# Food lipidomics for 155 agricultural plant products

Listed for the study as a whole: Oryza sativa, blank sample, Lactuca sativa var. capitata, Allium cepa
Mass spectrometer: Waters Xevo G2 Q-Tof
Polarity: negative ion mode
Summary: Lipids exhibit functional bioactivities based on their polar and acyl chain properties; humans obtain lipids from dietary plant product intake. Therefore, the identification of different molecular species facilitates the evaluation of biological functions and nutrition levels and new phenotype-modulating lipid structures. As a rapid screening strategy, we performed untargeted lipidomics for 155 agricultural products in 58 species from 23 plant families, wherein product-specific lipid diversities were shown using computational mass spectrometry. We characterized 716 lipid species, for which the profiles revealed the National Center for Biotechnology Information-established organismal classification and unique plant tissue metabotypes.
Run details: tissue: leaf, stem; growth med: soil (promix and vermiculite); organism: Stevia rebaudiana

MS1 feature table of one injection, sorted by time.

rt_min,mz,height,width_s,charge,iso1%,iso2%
11.67,670.443,3.4e2,3,-,-,-
11.67,485.285,1.9e2,3,-,-,-
11.67,231.935,1.9e2,3,-,-,-
11.67,937.545,3.5e2,2,-,-,-
11.67,134.040,3.1e2,2,-,-,-
11.67,698.489,1.6e2,1,-,-,-
11.68,195.807,2.0e2,3,-,-,-
11.68,793.390,1.6e2,2,-,-,-
11.68,139.004,1.9e2,2,-,-,-
11.69,697.473,5.1e2,2,-,-,-
11.69,937.532,2.3e2,2,-,-,-
11.69,670.455,2.3e2,2,-,-,-
11.69,699.496,4.7e2,2,-,-,-
11.69,870.612,2.6e2,2,-,-,-
11.69,780.444,2.3e2,1,-,-,-
11.70,755.434,3.5e2,2,-,-,-
11.70,146.877,2.8e2,2,-,-,-
11.71,106.041,2.9e2,2,-,-,-
11.72,938.529,3.0e2,2,-,-,-
11.73,134.030,3.0e2,1,-,-,-
11.73,793.422,1.9e2,2,-,-,-
11.73,136.052,1.5e2,3,-,-,-
11.74,769.433,2.4e2,6,-,-,-
11.74,320.721,1.9e2,3,-,-,-
11.74,324.716,1.6e2,1,-,-,-
11.74,730.433,2.0e2,1,-,-,-
11.74,780.452,2.1e2,4,-,-,-
11.74,195.813,1.9e2,2,-,-,-
11.75,669.451,5.9e2,7,-,-,-
11.75,101.933,2.1e2,2,-,-,-
11.76,127.049,2.8e2,1,-,-,-
11.76,320.713,2.7e2,5,-,-,-
11.76,670.465,2.7e2,3,-,-,-
11.77,124.053,2.1e2,5,-,-,-
11.77,696.470,5.3e2,6,-,-,-
11.77,937.549,1.6e2,1,-,-,-
11.77,201.952,2.3e2,2,-,-,-
11.77,137.036,1.6e2,1,-,-,-
11.78,729.429,2.8e2,1,-,-,-
11.78,139.010,2.3e2,3,-,-,-
11.78,130.043,1.9e2,1,-,-,-
11.79,136.055,2.4e2,3,-,-,-
11.79,758.458,1.7e2,2,-,-,-
11.79,134.041,1.6e2,2,-,-,-
11.79,734.462,1.7e2,4,-,-,-
11.79,694.452,4.6e2,9,-,-,-
11.79,485.285,2.6e2,3,-,-,-
11.79,670.451,2.3e2,3,-,-,-
11.80,739.445,1.6e2,2,-,-,-
11.81,146.964,1.5e2,2,-,-,-
11.81,106.038,2.4e2,2,-,-,-
11.82,187.944,2.6e2,3,-,-,-
11.82,673.469,3.5e2,2,-,-,-
11.82,696.476,7.3e2,3,-,-,-
11.82,756.456,3.1e2,2,-,-,-
11.83,791.403,2.1e2,2,-,-,-
11.83,322.720,3.6e2,2,-,-,-
11.84,144.882,3.6e2,2,-,-,-
11.84,106.042,1.5e2,3,-,-,-
11.84,669.446,4.1e2,4,-,-,-
11.84,734.460,2.3e2,2,-,-,-
11.84,759.459,1.8e2,2,-,-,-
11.84,148.051,1.6e2,2,-,-,-
11.85,673.484,2.4e2,4,-,-,-
11.85,226.897,2.1e2,2,-,-,-
11.85,729.439,1.6e2,1,-,-,-
11.86,320.718,3.3e2,3,-,-,-
11.86,219.842,2.0e2,2,-,-,-
11.87,780.457,1.6e2,4,-,-,-
11.87,197.808,3.8e2,2,-,-,-
11.87,159.974,1.5e2,2,-,-,-
11.88,136.051,2.1e2,3,-,-,-
11.88,146.970,1.9e2,2,-,-,-
11.89,182.840,1.6e2,3,-,-,-
11.89,937.526,2.0e2,4,-,-,-
11.89,756.434,1.5e2,2,-,-,-
11.90,144.885,1.8e2,2,-,-,-
11.91,146.965,1.7e2,3,-,-,-
11.91,124.053,1.7e2,2,-,-,-
11.92,286.752,1.6e2,2,-,-,-
11.93,158.975,6.4e2,15,-,-,-
11.93,195.815,2.4e2,3,-,-,-
11.93,137.031,1.6e2,2,-,-,-
11.93,144.878,6.8e2,2,-,-,-
11.95,142.883,3.4e2,1,-,-,-
11.96,756.437,3.2e2,4,-,-,-
11.96,324.713,1.7e2,1,-,-,-
11.96,694.453,5.4e2,2,-,-,-
11.96,485.282,2.6e2,2,-,-,-
11.97,320.716,2.8e2,6,-,-,-
11.97,769.430,2.1e2,2,-,-,-
11.97,938.534,1.6e2,4,-,-,-
11.97,672.461,5.7e2,2,-,-,-
11.97,139.009,1.8e2,1,-,-,-
11.98,780.439,2.1e2,1,-,-,-
11.98,734.470,2.0e2,4,-,-,-
11.98,673.480,1.6e2,2,-,-,-
11.98,699.498,1.6e2,2,-,-,-
11.99,137.034,3.9e2,1,-,-,-
11.99,134.038,3.2e2,1,-,-,-
11.99,937.535,3.0e2,2,-,-,-
11.99,124.048,2.8e2,1,-,-,-
11.99,182.840,2.3e2,4,-,-,-
11.99,322.711,4.6e2,2,-,-,-
12.00,696.461,3.6e2,1,-,-,-
12.00,123.056,2.4e2,3,-,-,-
12.00,100.934,6.2e2,7,-,-,-
12.01,698.484,3.7e2,2,-,-,-
12.01,187.942,2.7e2,2,-,-,-
12.01,180.838,6.8e2,5,-,-,-
12.01,694.464,3.8e2,2,-,-,-
12.02,937.549,2.2e2,2,-,-,-
12.03,180.841,5.4e2,2,-,-,-
12.03,769.434,2.3e2,2,-,-,-
12.03,197.805,1.7e2,2,-,-,-
12.04,320.715,4.6e2,2,-,-,-
12.04,670.452,3.4e2,6,-,-,-
12.04,144.882,2.8e2,5,-,-,-
12.04,221.844,2.2e2,2,-,-,-
12.04,322.714,2.0e2,2,-,-,-
12.05,698.476,3.0e2,1,-,-,-
12.05,158.975,6.5e2,6,-,-,-
12.06,137.030,1.6e2,1,-,-,-
12.06,127.052,2.8e2,2,-,-,-
12.06,187.938,1.9e2,2,-,-,-
12.06,124.053,1.6e2,5,-,-,-
12.06,669.450,5.9e2,9,-,-,-
12.06,123.051,1.6e2,2,-,-,-
12.07,694.457,4.5e2,4,-,-,-
12.08,692.444,1.6e2,3,-,-,-
12.08,107.025,2.8e2,4,-,-,-
12.08,158.936,1.6e2,1,-,-,-
12.09,320.710,2.3e2,2,-,-,-
12.09,697.482,5.0e2,7,-,-,-
12.09,324.713,2.0e2,4,-,-,-
12.10,670.465,2.8e2,3,-,-,-
12.10,769.442,1.6e2,2,-,-,-
12.10,224.901,1.5e2,3,-,-,-
12.10,112.996,2.1e2,2,-,-,-
12.10,137.010,1.6e2,1,-,-,-
12.10,691.438,4.2e2,2,-,-,-
12.11,195.813,2.1e2,1,-,-,-
12.11,159.977,1.7e2,2,-,-,-
12.12,673.479,3.4e2,2,-,-,-
12.12,778.422,2.4e2,2,-,-,-
12.12,938.544,2.1e2,2,-,-,-
12.12,694.452,4.0e2,3,-,-,-
12.13,692.440,2.4e2,1,-,-,-
12.13,123.057,2.3e2,2,-,-,-
12.13,142.880,3.5e2,4,-,-,-
12.14,669.456,5.6e2,3,-,-,-
12.14,106.038,2.3e2,2,-,-,-
12.14,182.837,1.6e2,2,-,-,-
12.15,937.518,1.9e2,1,-,-,-
12.15,691.438,4.3e2,2,-,-,-
12.15,146.965,2.6e2,3,-,-,-
12.15,694.461,5.0e2,4,-,-,-
12.16,123.051,1.6e2,2,-,-,-
12.16,119.945,1.5e2,3,-,-,-
12.17,937.544,4.4e2,1,-,-,-
12.17,951.521,1.8e2,3,-,-,-
12.17,134.034,1.5e2,2,-,-,-
12.19,669.448,5.9e2,2,1,54,-
12.19,106.038,2.6e2,1,-,-,-
12.19,245.942,1.8e2,3,-,-,-
12.19,697.478,6.0e2,5,-,-,-
12.19,756.467,2.6e2,3,-,-,-
12.19,322.714,2.2e2,1,-,-,-
12.20,756.433,1.8e2,2,-,-,-
12.21,158.977,6.8e2,2,-,-,-
12.21,729.428,3.0e2,2,-,-,-
12.21,124.049,1.6e2,1,-,-,-
12.21,322.719,4.2e2,1,-,-,-
12.21,201.955,1.9e2,2,-,-,-
12.21,734.450,1.7e2,1,-,-,-
12.21,134.036,1.5e2,4,-,-,-
12.22,694.451,4.9e2,4,-,-,-
12.24,151.051,1.8e2,2,-,-,-
12.24,144.882,3.1e2,1,-,-,-
12.26,696.472,7.2e2,10,-,-,-
12.26,732.448,2.3e2,2,-,-,-
12.26,199.805,1.6e2,2,-,-,-
12.27,780.442,2.8e2,2,-,-,-
12.27,219.842,2.6e2,1,-,-,-
12.27,197.808,2.0e2,5,-,-,-
12.27,158.891,1.5e2,2,-,-,-
12.28,158.974,5.8e2,13,-,-,-
12.29,670.455,3.0e2,3,-,-,-
12.29,144.882,3.5e2,4,-,-,-
12.29,124.052,2.7e2,2,-,-,-
12.30,691.429,3.5e2,2,-,-,-
12.30,138.025,1.5e2,2,-,-,-
12.31,157.931,1.7e2,3,-,-,-
12.32,109.044,4.9e2,2,-,-,-
12.32,187.943,2.2e2,3,-,-,-
12.32,142.886,2.8e2,4,-,-,-
12.32,485.277,2.2e2,2,-,-,-
12.33,698.485,2.8e2,3,-,-,-
12.33,123.055,1.6e2,4,-,-,-
12.33,106.041,3.3e2,3,-,-,-
12.34,670.460,2.9e2,4,-,-,-
12.34,699.497,2.6e2,2,-,-,-
12.34,127.053,1.6e2,2,-,-,-
12.34,245.949,1.7e2,3,-,-,-
12.34,324.712,1.8e2,1,-,-,-
12.35,769.426,2.1e2,1,-,-,-
12.35,673.488,3.9e2,2,-,-,-
12.36,937.539,3.4e2,4,-,-,-
12.37,762.458,2.3e2,2,-,-,-
12.37,320.718,2.9e2,4,-,-,-
12.37,136.052,1.6e2,2,-,-,-
12.38,109.037,7.0e2,2,-,-,-
12.38,694.450,4.9e2,2,-,-,-
12.38,756.447,3.8e2,1,-,-,-
12.38,124.052,2.3e2,2,-,-,-
12.38,151.054,2.0e2,2,-,-,-
12.39,669.445,5.0e2,2,1,49,-
12.39,673.474,3.9e2,2,-,-,-
12.39,101.930,1.7e2,1,-,-,-
12.39,144.876,3.7e2,2,-,-,-
12.39,691.434,2.9e2,4,-,-,-
12.39,758.478,1.9e2,2,-,-,-
12.39,136.054,1.8e2,2,-,-,-
12.40,320.723,2.3e2,5,-,-,-
12.40,324.717,1.9e2,3,-,-,-
12.41,158.978,4.4e2,2,-,-,-
12.41,144.881,3.7e2,4,-,-,-
12.41,756.440,3.8e2,1,-,-,-
12.42,142.881,4.2e2,1,-,-,-
12.42,729.412,2.4e2,1,-,-,-
12.42,699.498,2.4e2,2,-,-,-
12.42,106.041,4.2e2,4,-,-,-
12.43,732.430,3.5e2,1,-,-,-
12.44,153.065,2.0e2,1,-,-,-
12.44,734.460,1.8e2,2,-,-,-
12.44,672.470,6.6e2,6,-,-,-
12.44,793.416,1.8e2,4,-,-,-
12.44,758.462,2.9e2,1,-,-,-
12.45,670.456,3.1e2,2,-,-,-
12.45,124.052,1.9e2,2,-,-,-
12.45,322.717,3.7e2,4,-,-,-
12.45,187.945,2.4e2,3,-,-,-
12.46,673.475,2.9e2,2,-,-,-
12.46,182.836,1.8e2,2,-,-,-
12.47,697.474,4.5e2,2,-,-,-
12.48,134.042,1.5e2,2,-,-,-
12.48,148.054,2.6e2,1,-,-,-
12.48,699.500,1.6e2,1,-,-,-
12.49,692.439,3.5e2,1,-,-,-
12.49,670.444,1.5e2,2,-,-,-
12.49,697.486,5.0e2,2,-,-,-
12.49,226.900,2.6e2,2,-,-,-
12.50,106.041,1.6e2,2,-,-,-
12.51,734.461,2.5e2,3,-,-,-
12.51,158.976,5.2e2,3,-,-,-
12.51,146.964,2.0e2,3,-,-,-
12.52,197.809,2.8e2,2,-,-,-
12.52,195.811,1.6e2,1,-,-,-
12.52,669.446,7.3e2,8,-,-,-
12.52,672.481,3.6e2,2,-,-,-
12.52,123.059,1.7e2,2,-,-,-
12.53,691.431,2.4e2,2,-,-,-
12.53,694.455,4.3e2,9,-,-,-
12.53,753.418,1.7e2,1,-,-,-
12.54,320.717,3.8e2,1,-,-,-
12.54,157.930,1.8e2,2,-,-,-
12.54,142.883,3.3e2,3,-,-,-
12.55,158.972,3.4e2,1,-,-,-
12.55,144.881,2.5e2,4,-,-,-
12.55,698.486,1.7e2,2,-,-,-
12.55,243.951,5.6e2,1,-,-,-
12.55,142.886,1.7e2,4,-,-,-
12.56,673.482,3.8e2,6,-,-,-
12.56,134.037,2.4e2,2,-,-,-
12.56,127.051,2.1e2,2,-,-,-
12.57,169.877,3.2e2,1,-,-,-
12.57,107.025,1.9e2,2,-,-,-
12.57,780.462,1.7e2,2,-,-,-
12.58,138.031,1.8e2,2,-,-,-
12.59,741.458,3.0e2,2,-,-,-
12.59,485.285,1.6e2,6,-,-,-
12.59,696.469,7.4e2,4,-,-,-
12.59,697.483,5.9e2,5,-,-,-
12.59,157.930,1.7e2,2,-,-,-
12.61,106.041,2.6e2,2,-,-,-
12.62,130.040,2.0e2,1,-,-,-
12.62,121.036,1.8e2,2,-,-,-
12.62,320.723,2.2e2,2,-,-,-
12.62,127.047,2.1e2,2,-,-,-
12.63,322.710,3.3e2,3,-,-,-
12.63,320.717,2.7e2,3,-,-,-
12.64,763.450,3.6e2,3,-,-,-
12.64,127.049,3.1e2,2,-,-,-
12.64,139.049,2.8e2,2,-,-,-
12.65,124.051,1.8e2,4,-,-,-
12.65,187.942,4.8e2,2,-,-,-
12.65,734.469,2.5e2,1,-,-,-
12.65,107.023,2.0e2,3,-,-,-
12.66,729.419,1.8e2,2,-,-,-
12.67,670.447,2.3e2,1,-,-,-
12.67,123.056,2.6e2,3,-,-,-
12.67,739.451,2.2e2,4,-,-,-
12.68,124.051,1.8e2,4,-,-,-
12.68,756.445,1.6e2,2,-,-,-
12.68,791.435,3.5e2,2,-,-,-
12.68,795.438,2.1e2,2,-,-,-
12.69,754.432,2.6e2,2,-,-,-
12.69,770.441,1.6e2,2,1,61,-
12.69,673.481,4.4e2,2,-,-,-
12.69,174.958,3.6e2,1,-,-,-
12.69,792.422,1.8e2,3,-,-,-
12.70,322.723,2.1e2,2,-,-,-
12.70,100.933,7.1e2,7,-,-,-
12.70,231.935,2.6e2,1,-,-,-
12.70,216.910,2.6e2,3,-,-,-
12.70,320.722,1.7e2,4,-,-,-
12.70,137.026,1.6e2,2,-,-,-
12.71,324.714,1.6e2,4,-,-,-
12.71,144.881,3.6e2,3,-,-,-
12.71,698.486,2.7e2,5,-,-,-
12.71,124.050,2.5e2,3,-,-,-
12.71,670.467,3.9e2,3,-,-,-
12.71,769.439,2.9e2,6,-,-,-
12.71,106.040,2.1e2,2,-,-,-
12.71,918.376,1.8e2,2,-,-,-
12.72,221.840,2.4e2,2,-,-,-
12.72,673.483,5.6e2,3,-,-,-
12.72,102.935,3.8e2,2,-,-,-
12.72,148.050,2.0e2,3,-,-,-
12.73,187.944,1.9e2,1,-,-,-
12.73,734.472,2.6e2,2,-,-,-
12.74,670.453,4.0e2,3,-,-,-
12.74,146.966,1.6e2,2,-,-,-
12.74,756.452,2.1e2,2,-,-,-
12.75,123.057,2.2e2,3,-,-,-
12.75,697.487,7.2e2,3,-,-,-
12.76,697.476,5.1e2,5,-,-,-
12.76,815.420,1.9e2,2,-,-,-
12.77,187.940,3.4e2,2,-,-,-
12.77,136.052,1.7e2,1,-,-,-
12.77,691.438,6.2e2,3,-,-,-
12.78,791.411,3.6e2,3,-,-,-
12.78,691.429,3.6e2,3,-,-,-
12.78,142.885,2.8e2,2,-,-,-
12.78,148.050,2.3e2,2,-,-,-
12.78,106.041,4.8e2,2,-,-,-
12.78,137.009,3.0e2,3,-,-,-
12.78,231.934,1.7e2,2,-,-,-
12.78,761.450,1.6e2,2,-,-,-
12.79,149.037,1.5e2,3,-,-,-
12.79,793.438,2.2e2,3,-,-,-
12.80,174.953,2.3e2,2,-,-,-
12.81,692.428,2.9e2,2,-,-,-
12.81,100.929,2.1e2,2,-,-,-
12.81,158.974,4.6e2,6,-,-,-
12.81,791.423,1.9e2,2,-,-,-
12.82,769.435,2.5e2,2,-,-,-
12.82,324.714,2.3e2,3,-,-,-
12.83,109.041,7.0e2,2,-,-,-
12.83,673.479,5.3e2,3,-,-,-
12.83,793.432,2.6e2,2,-,-,-
12.83,182.842,1.6e2,3,-,-,-
12.83,953.518,3.8e2,1,-,-,-
12.83,174.959,2.7e2,4,-,-,-
12.84,696.470,7.0e2,4,-,-,-
12.85,670.458,5.8e2,4,-,-,-
12.85,699.490,3.2e2,1,-,-,-
12.85,142.881,2.4e2,2,-,-,-
12.85,219.847,1.8e2,2,-,-,-
12.85,127.052,1.6e2,3,-,-,-
12.86,136.056,1.8e2,2,-,-,-
12.86,158.978,3.4e2,1,-,-,-
12.87,698.487,2.6e2,3,-,-,-
12.88,694.442,5.6e2,2,-,-,-
12.89,322.720,3.0e2,4,-,-,-
12.89,148.052,1.6e2,2,-,-,-
12.89,130.965,2.3e2,4,-,-,-
12.89,694.460,5.9e2,3,-,-,-
12.89,673.468,3.7e2,5,-,-,-
12.90,162.844,1.7e2,3,-,-,-
12.90,146.964,3.5e2,4,-,-,-
12.90,125.036,2.6e2,1,-,-,-
12.90,304.917,2.5e2,4,-,-,-
12.90,100.936,2.4e2,2,-,-,-
12.90,219.844,1.5e2,2,-,-,-
12.91,160.843,2.8e2,2,-,-,-
12.91,322.713,3.8e2,3,-,-,-
12.91,691.435,3.5e2,7,-,-,-
12.91,825.433,2.1e2,2,-,-,-
12.91,100.931,1.9e2,2,-,-,-
12.91,698.494,3.0e2,1,-,-,-
12.91,226.898,1.5e2,2,-,-,-
12.92,694.469,3.7e2,3,-,-,-
12.93,182.835,2.4e2,1,-,-,-
12.94,130.965,2.8e2,2,-,-,-
12.94,109.042,4.6e2,3,-,-,-
12.94,670.443,2.3e2,2,-,-,-
12.94,158.979,2.0e2,5,-,-,-
12.94,134.035,1.9e2,3,-,-,-
12.95,694.455,2.7e2,3,-,-,-
